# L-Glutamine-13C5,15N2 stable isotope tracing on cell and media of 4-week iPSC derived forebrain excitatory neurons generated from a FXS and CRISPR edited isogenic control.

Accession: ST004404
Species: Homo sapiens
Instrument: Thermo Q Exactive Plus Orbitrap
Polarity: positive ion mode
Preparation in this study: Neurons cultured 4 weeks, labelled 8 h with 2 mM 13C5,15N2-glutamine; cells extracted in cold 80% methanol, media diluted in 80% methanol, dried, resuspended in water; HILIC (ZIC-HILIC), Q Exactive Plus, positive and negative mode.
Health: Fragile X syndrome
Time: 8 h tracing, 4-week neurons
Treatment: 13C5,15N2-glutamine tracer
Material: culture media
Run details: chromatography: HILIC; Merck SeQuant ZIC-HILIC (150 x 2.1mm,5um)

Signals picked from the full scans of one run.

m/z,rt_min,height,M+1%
553.059,7.41,1.3e5,-
505.049,7.41,1.1e5,-
662.061,7.41,1.1e5,-
609.058,7.41,9.8e4,-
79.007,7.41,9.7e4,-
79.451,7.41,8.9e4,-
603.066,7.41,8.7e4,-
556.053,7.41,8.5e4,-
78.786,7.41,5.3e4,-
79.673,7.41,5.2e4,-
500.054,7.41,4.6e4,-
392.051,7.41,3.7e4,-
874.073,7.41,3.7e4,-
215.158,7.41,3.5e4,-
339.048,7.43,9.9e4,-
230.046,7.43,8.2e4,-
232.044,7.43,8.1e4,-
111.044,7.43,8.0e4,-
113.046,7.43,6.8e4,-
341.045,7.43,6.3e4,-
74.099,7.43,4.3e4,-
178.071,7.45,2.8e5,-
162.076,7.45,2.6e5,-
347.094,7.45,1.0e5,-
106.053,7.45,9.1e4,-
196.007,7.45,8.5e4,-
85.029,7.45,7.6e4,-
401.159,7.45,7.2e4,-
200.008,7.45,6.7e4,-
97.029,7.45,6.4e4,-
170.129,7.45,3.7e4,-
310.113,7.48,6.6e5,7
274.092,7.48,5.6e5,10
144.066,7.48,4.5e5,-
292.103,7.48,3.5e5,-
302.071,7.48,2.5e5,-
311.110,7.48,1.5e5,-
275.089,7.48,1.2e5,-
140.038,7.48,9.8e4,-
194.010,7.48,8.7e4,-
